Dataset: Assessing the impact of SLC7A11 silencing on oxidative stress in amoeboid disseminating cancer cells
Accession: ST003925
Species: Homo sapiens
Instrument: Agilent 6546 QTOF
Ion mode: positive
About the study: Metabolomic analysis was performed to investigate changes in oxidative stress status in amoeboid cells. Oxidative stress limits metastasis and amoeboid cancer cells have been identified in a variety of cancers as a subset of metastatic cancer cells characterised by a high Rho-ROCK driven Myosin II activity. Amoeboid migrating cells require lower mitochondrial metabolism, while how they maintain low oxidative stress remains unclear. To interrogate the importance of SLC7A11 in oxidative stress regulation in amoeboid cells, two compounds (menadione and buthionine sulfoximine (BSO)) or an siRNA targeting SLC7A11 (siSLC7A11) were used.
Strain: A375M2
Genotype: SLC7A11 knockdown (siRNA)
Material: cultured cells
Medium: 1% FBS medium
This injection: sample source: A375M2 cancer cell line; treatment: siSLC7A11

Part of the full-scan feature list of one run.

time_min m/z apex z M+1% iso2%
10.15 714.388 8.4e3 - - -
10.15 954.732 8.1e3 3 199 -
10.15 818.942 8.1e3 - - -
10.15 1074.450 8.0e3 - - -
10.15 875.161 7.9e3 - - -
10.15 1093.451 7.9e3 - - -
10.15 874.859 7.7e3 - - -
10.15 861.860 7.3e3 - - -
10.15 1224.944 7.2e3 - - -
10.15 971.843 7.0e3 3 134 -
10.15 1023.548 6.9e3 - - -
10.15 959.843 6.9e3 - - -
10.15 956.842 6.4e3 - - -
10.15 1076.823 6.3e3 - - -
10.15 910.263 6.3e3 - - -
10.15 877.161 6.3e3 - - -
10.15 1096.200 6.2e3 - - -
10.15 1023.674 6.1e3 - - -
10.15 1023.427 5.8e3 - - -
10.15 171.112 5.8e3 - - -
10.17 857.163 2.8e4 2 128 -
10.17 952.404 2.7e4 3 106 -
10.17 779.334 2.7e4 - - -
10.17 1071.455 2.5e4 - - -
10.17 779.881 2.5e4 - - -
10.17 190.179 2.2e4 - - -
10.17 859.663 2.2e4 - - -
10.17 779.971 2.2e4 - - -
10.17 859.565 1.8e4 - - -
10.17 954.955 1.8e4 - - -
10.17 781.419 1.6e4 - - -
10.17 781.696 1.6e4 - - -
10.17 830.594 1.5e4 - - -
10.17 714.474 1.4e4 3 193 -
10.17 142.158 1.4e4 - - -
10.17 1071.204 1.3e4 2 173 -
10.17 1224.518 1.2e4 - - -
10.17 712.005 1.2e4 - - -
10.17 1071.953 1.2e4 - - -
10.17 972.065 1.2e4 - - -
10.17 1224.661 1.1e4 - - -
10.17 859.364 1.1e4 2 103 -
10.17 716.475 1.1e4 - - -
10.17 861.657 9.5e3 - - -
10.17 1072.078 9.5e3 - - -
10.17 716.641 9.4e3 - - -
10.17 1093.321 9.2e3 2 73 -
10.17 712.148 9.1e3 - - -
10.17 957.289 9.1e3 3 93 -
10.17 971.956 9.0e3 3 114 -
10.17 909.824 9.0e3 3 95 -
10.17 877.261 8.9e3 - - -
10.17 996.299 8.8e3 - - -
10.17 783.425 8.7e3 - - -
10.17 959.949 8.6e3 - - -
10.17 781.326 8.6e3 - - -
10.17 861.759 8.5e3 - - -
10.17 795.696 8.4e3 - - -
10.17 861.462 8.3e3 2 95 -
10.17 1224.238 8.2e3 - - -
10.17 957.068 7.9e3 3 120 -
10.17 781.877 7.6e3 - - -
10.17 972.397 7.4e3 - - -
10.17 830.928 7.2e3 - - -
10.17 859.876 6.8e3 - - -
10.17 860.066 6.7e3 1 83 -
10.17 996.699 6.4e3 - - -
10.17 1093.819 6.4e3 - - -
10.17 1224.084 6.4e3 - - -
10.17 974.510 6.3e3 - - -
10.17 716.386 6.2e3 3 109 -
10.17 960.053 6.0e3 - - -
10.17 1249.509 5.9e3 - - -
10.17 1098.194 5.9e3 - - -
10.17 979.508 5.9e3 - - -
10.17 1077.200 5.9e3 - - -
10.17 879.060 5.7e3 - - -
10.17 878.856 5.7e3 - - -
10.17 874.753 5.7e3 - - -
10.17 795.420 5.6e3 - - -
10.17 861.559 5.4e3 - - -
10.17 659.669 5.4e3 - - -
10.19 952.293 1.8e4 3 230 -
10.19 859.463 1.6e4 2 57 -
10.19 781.605 1.5e4 - - -
10.19 781.515 1.5e4 - - -
10.19 859.762 1.4e4 - - -
10.19 954.842 1.4e4 3 112 -
10.19 954.960 1.4e4 - - -
10.19 830.420 1.4e4 3 87 -
10.19 766.773 1.2e4 - - -
10.19 781.789 1.2e4 - - -
10.19 906.095 1.2e4 - - -
10.19 766.621 1.1e4 - - -
10.19 996.397 1.1e4 - - -
10.19 779.243 1.1e4 1 65 53
10.19 1074.075 1.1e4 - - -
10.19 766.927 1.1e4 - - -
10.19 830.337 1.0e4 3 157 -
10.19 874.963 1.0e4 - - -
10.19 1224.224 1.0e4 - - -
10.19 766.541 9.9e3 - - -
10.19 712.076 9.6e3 - - -
10.19 996.409 9.5e3 - - -
10.19 996.604 9.4e3 - - -
10.19 875.063 9.4e3 - - -
10.19 783.601 8.8e3 - - -
10.19 1106.885 8.8e3 - - -
10.19 1077.074 8.5e3 - - -
10.19 1107.107 8.5e3 - - -
10.19 783.512 7.9e3 - - -
10.19 716.556 7.8e3 - - -
10.19 659.902 7.5e3 - - -
10.19 1245.374 7.2e3 - - -
10.19 974.618 6.9e3 - - -
10.19 830.249 6.8e3 - - -
10.19 878.955 6.6e3 2 116 -
10.19 1107.215 6.4e3 - - -
10.19 879.256 6.0e3 - - -
10.19 1245.125 5.9e3 - - -
10.19 1224.098 5.8e3 - - -
10.19 781.970 5.7e3 - - -
10.19 957.170 5.4e3 - - -
10.20 830.586 1.8e4 - - -
10.20 906.001 1.7e4 - - -
10.20 830.502 1.6e4 - - -
10.20 406.277 1.5e4 - - -
10.20 766.698 1.4e4 - - -
10.20 905.818 1.1e4 - - -
10.20 906.187 1.1e4 - - -
10.20 1107.003 1.1e4 - - -
10.20 711.932 9.6e3 - - -
10.20 715.061 9.3e3 - - -
10.20 996.500 8.4e3 - - -
10.20 1245.245 8.4e3 - - -
10.20 767.007 7.7e3 - - -
10.20 830.837 7.6e3 - - -
10.20 1224.642 7.4e3 - - -
10.20 1126.552 6.9e3 - - -
10.20 767.083 6.0e3 - - -
10.20 905.736 5.6e3 - - -
10.22 766.851 1.6e4 - - -
10.22 905.911 1.5e4 - - -
10.22 1074.323 9.6e3 - - -
10.22 1106.995 8.6e3 - - -
10.22 859.854 8.5e3 - - -
10.22 1107.334 8.4e3 - - -
10.22 906.273 7.8e3 - - -
10.22 972.074 7.2e3 - - -
10.22 780.155 7.1e3 - - -
10.22 845.335 6.4e3 - - -
10.22 712.292 6.0e3 - - -
10.22 996.799 6.0e3 - - -
10.22 200.928 5.9e3 - - -
10.24 857.165 1.5e4 - - -
10.24 318.162 1.3e4 - - -
10.24 195.111 1.2e4 - - -
10.24 117.930 1.1e4 - - -
10.24 869.970 1.1e4 - - -
10.24 791.066 1.0e4 - - -
10.24 264.046 1.0e4 - - -
10.24 583.289 9.3e3 - - -
10.24 608.379 8.4e3 - - -
10.24 905.727 8.0e3 - - -
10.24 791.155 7.2e3 - - -
10.24 790.702 5.5e3 - - -
10.24 996.203 5.4e3 2 113 -
10.25 372.150 1.3e4 - - -
10.25 869.868 1.2e4 - - -
10.25 790.973 1.1e4 - - -
10.25 790.884 1.1e4 - - -
10.25 790.791 9.9e3 - - -
10.25 725.061 8.4e3 - - -
10.25 870.172 8.2e3 - - -
10.25 966.526 7.3e3 3 111 -
10.25 791.245 6.8e3 - - -
10.25 1087.332 6.4e3 - - -
10.25 968.738 5.5e3 - - -
10.27 279.129 2.7e4 - - -
10.27 113.070 1.5e4 - - -
10.27 870.067 8.8e3 - - -
10.27 791.163 8.7e3 - - -
10.27 295.095 7.9e3 - - -
10.27 966.295 7.4e3 3 148 -
10.27 869.768 7.3e3 2 97 -
10.29 212.156 2.8e4 - - -
10.29 301.111 2.0e4 - - -
10.29 127.085 1.8e4 - - -
10.29 966.411 1.1e4 - - -
10.29 112.111 8.3e3 - - -
10.29 493.037 8.2e3 - - -
10.29 776.390 7.2e3 - - -
10.29 776.313 7.1e3 - - -
10.29 158.116 5.7e3 - - -
10.30 840.841 7.6e3 - - -
10.30 917.280 7.2e3 - - -
10.30 102.942 7.2e3 - - -
10.30 841.087 6.8e3 - - -
10.30 1008.904 6.5e3 - - -
10.30 917.460 6.5e3 - - -
10.30 776.239 6.4e3 - - -
10.30 840.925 6.0e3 - - -
10.30 917.370 5.8e3 - - -
10.32 220.933 2.7e4 - - -
10.32 258.880 7.9e3 - - -
10.32 604.788 7.4e3 - - -
10.32 396.884 6.1e3 - - -
10.34 180.929 2.1e4 - - -
10.34 130.085 1.6e4 - - -
10.34 202.923 1.3e4 - - -
10.34 242.915 1.1e4 - - -
10.34 126.935 1.1e4 - - -
10.34 372.869 9.0e3 - - -
10.34 223.092 6.8e3 - - -
10.34 236.908 5.7e3 - - -
10.35 412.860 2.8e4 - - -
10.35 713.416 2.0e4 1 51 -
10.35 269.111 1.8e4 - - -
10.35 158.080 1.6e4 - - -
10.35 1131.565 1.1e4 - - -
10.35 1029.057 1.1e4 - - -
10.35 1028.969 9.4e3 - - -
10.35 943.055 9.1e3 - - -
10.35 242.032 9.0e3 - - -
10.35 943.147 8.9e3 - - -
10.35 1131.664 8.9e3 - - -
10.35 1028.792 8.9e3 - - -
10.35 870.671 8.3e3 - - -
10.35 610.803 8.3e3 - - -
10.35 282.891 7.9e3 - - -
10.35 845.079 7.4e3 - - -
10.35 304.885 7.0e3 - - -
10.35 626.768 6.6e3 - - -
10.35 632.785 6.2e3 - - -
10.35 226.054 6.1e3 - - -
10.37 854.153 1.3e4 - - -
10.37 340.176 1.3e4 2 50 -
10.37 854.297 8.7e3 - - -
10.37 845.292 8.6e3 - - -
10.37 919.861 8.5e3 - - -
10.37 870.743 8.2e3 - - -
10.37 118.946 7.9e3 - - -
10.37 943.391 7.7e3 - - -
10.37 1257.190 7.4e3 - - -
10.37 797.144 7.0e3 - - -
10.37 797.344 7.0e3 - - -
10.37 942.974 7.0e3 3 131 -
10.37 1131.363 6.9e3 2 99 -
10.37 919.623 6.8e3 - - -
10.37 910.082 6.7e3 - - -
10.37 870.517 6.3e3 - - -
10.37 854.366 5.8e3 - - -
10.37 920.011 5.7e3 - - -
10.39 943.225 1.2e4 - - -
10.39 854.226 1.1e4 - - -
10.39 998.933 1.1e4 - - -
10.39 453.340 1.0e4 - - -
10.39 1028.690 9.5e3 - - -
10.39 870.830 7.9e3 - - -
10.39 853.940 7.9e3 2 82 -
10.39 855.795 7.6e3 - - -
10.39 940.230 7.6e3 - - -
10.39 919.931 7.1e3 - - -
10.39 845.221 7.1e3 - - -
10.39 1131.470 6.9e3 - - -
10.39 870.978 6.3e3 - - -
10.39 910.160 6.2e3 - - -
10.39 1257.516 5.9e3 - - -
10.39 845.369 5.4e3 - - -
10.40 1065.529 1.9e4 - - -
10.40 1065.664 1.7e4 - - -
10.40 1065.794 1.3e4 - - -
10.40 1065.397 1.3e4 3 134 -
10.40 999.254 1.3e4 - - -
10.40 1065.865 1.3e4 - - -
10.40 919.781 1.2e4 - - -
10.40 854.010 1.2e4 - - -
10.40 1141.423 1.2e4 2 79 -
10.40 1065.935 1.2e4 - - -
10.40 854.081 1.2e4 - - -
10.40 919.704 1.1e4 - - -
10.40 1010.058 9.3e3 - - -
10.40 998.874 8.5e3 - - -
10.40 1141.351 8.5e3 2 144 -
10.40 797.276 7.7e3 - - -
10.40 1257.294 7.4e3 - - -
10.40 797.409 7.3e3 - - -
10.40 870.592 7.2e3 - - -
10.40 1229.381 7.0e3 - - -
10.40 1067.065 6.1e3 - - -
10.40 1089.120 5.6e3 - - -
10.40 1010.247 5.6e3 - - -
10.42 1065.597 1.8e4 - - -
10.42 1141.639 1.7e4 - - -
10.42 1141.497 1.5e4 - - -
10.42 1065.461 1.5e4 - - -
10.42 1141.711 1.5e4 - - -
10.42 1141.567 1.4e4 - - -
10.42 999.000 1.4e4 - - -
10.42 999.184 1.4e4 - - -
10.42 999.124 1.4e4 - - -
10.42 1141.781 1.3e4 - - -
10.42 1085.726 1.2e4 - - -
10.42 1077.262 1.1e4 - - -
10.42 998.941 1.1e4 - - -
10.42 1229.303 9.9e3 - - -
10.42 797.211 8.7e3 - - -
10.42 1141.432 8.5e3 2 69 -
10.42 1087.205 8.1e3 - - -
10.42 1154.135 7.4e3 - - -
10.42 1075.190 7.4e3 - - -
10.42 1077.532 7.0e3 - - -
10.42 1154.064 6.7e3 - - -
10.42 845.152 6.5e3 - - -
10.42 1229.456 6.3e3 - - -
10.42 940.293 6.1e3 - - -
10.42 999.436 6.0e3 - - -
10.42 1088.994 5.8e3 - - -
10.42 1078.724 5.6e3 - - -
10.42 1229.534 5.6e3 - - -
10.42 870.901 5.6e3 - - -
10.44 1073.867 2.0e4 - - -
10.44 1074.132 1.7e4 - - -
10.44 1073.731 1.4e4 3 146 -
10.44 999.059 1.3e4 - - -
10.44 1085.662 1.3e4 - - -
10.44 1007.125 1.2e4 - - -
10.44 1007.073 1.2e4 - - -
10.44 1150.424 1.1e4 2 87 -
10.44 1073.663 1.1e4 - - -
10.44 999.240 1.0e4 - - -
10.44 1151.994 9.4e3 - - -
10.44 1028.880 9.3e3 - - -
10.44 1065.343 8.3e3 - - -
10.44 1238.835 8.1e3 - - -
10.44 1154.282 8.0e3 - - -
10.44 1152.071 8.0e3 - - -
10.44 1077.060 7.5e3 3 138 -
10.44 1085.464 7.3e3 3 165 -
10.44 1028.866 7.3e3 - - -
10.44 1150.995 7.3e3 - - -
10.44 1097.456 7.0e3 - - -
10.44 1018.057 6.5e3 - - -
10.44 947.882 6.4e3 - - -
10.44 1008.310 6.4e3 - - -
10.44 1017.931 6.3e3 - - -
10.44 1154.351 6.2e3 - - -
10.44 1087.063 6.1e3 - - -
10.44 1085.738 6.1e3 - - -
10.44 1077.122 6.0e3 3 169 -
10.44 1153.999 6.0e3 - - -
10.45 1073.933 2.5e4 - - -
10.45 1006.874 1.7e4 - - -
10.45 1007.062 1.5e4 - - -
10.45 1150.640 1.5e4 - - -
10.45 1006.938 1.5e4 - - -
10.45 1150.499 1.5e4 - - -
10.45 414.128 1.4e4 - - -
10.45 1006.750 1.3e4 - - -
10.45 1006.687 1.2e4 2 75 -
10.45 1074.266 1.1e4 1 75 -
10.45 947.707 1.0e4 - - -
10.45 1163.064 1.0e4 - - -
10.45 1163.279 1.0e4 - - -
10.45 1163.214 9.5e3 - - -
10.45 295.113 8.5e3 - - -
10.45 1152.134 8.4e3 - - -
10.45 1085.534 8.4e3 - - -
10.45 947.823 8.0e3 - - -
10.45 1075.601 7.6e3 - - -
10.45 1154.423 7.4e3 - - -
10.45 1164.847 7.3e3 - - -
10.45 1162.927 7.0e3 2 100 -
10.45 1154.207 7.0e3 - - -
10.45 1010.119 6.7e3 - - -
10.45 1152.214 6.7e3 - - -
10.45 1077.593 6.7e3 - - -
10.45 1076.662 6.5e3 3 110 -
10.45 1175.856 6.4e3 - - -
10.45 1017.687 6.1e3 - - -
10.45 1087.266 6.0e3 - - -
10.45 947.589 5.9e3 - - -
10.45 1159.353 5.8e3 - - -
10.45 1151.074 5.5e3 - - -
10.45 1017.803 5.5e3 - - -
10.47 362.189 2.4e4 - - -
10.47 1150.569 1.9e4 - - -
10.47 1073.799 1.8e4 - - -
10.47 1007.000 1.7e4 - - -
10.47 1150.354 1.2e4 2 83 -
10.47 1163.138 1.0e4 - - -
10.47 1150.514 1.0e4 - - -
10.47 1162.994 9.6e3 - - -
10.47 1085.934 9.0e3 - - -
10.47 1085.521 8.9e3 - - -
10.47 1239.073 8.7e3 - - -
10.47 1150.278 8.6e3 2 210 -
10.47 1163.354 7.7e3 - - -
10.47 1150.368 7.5e3 3 226 -
10.47 1239.154 7.3e3 - - -
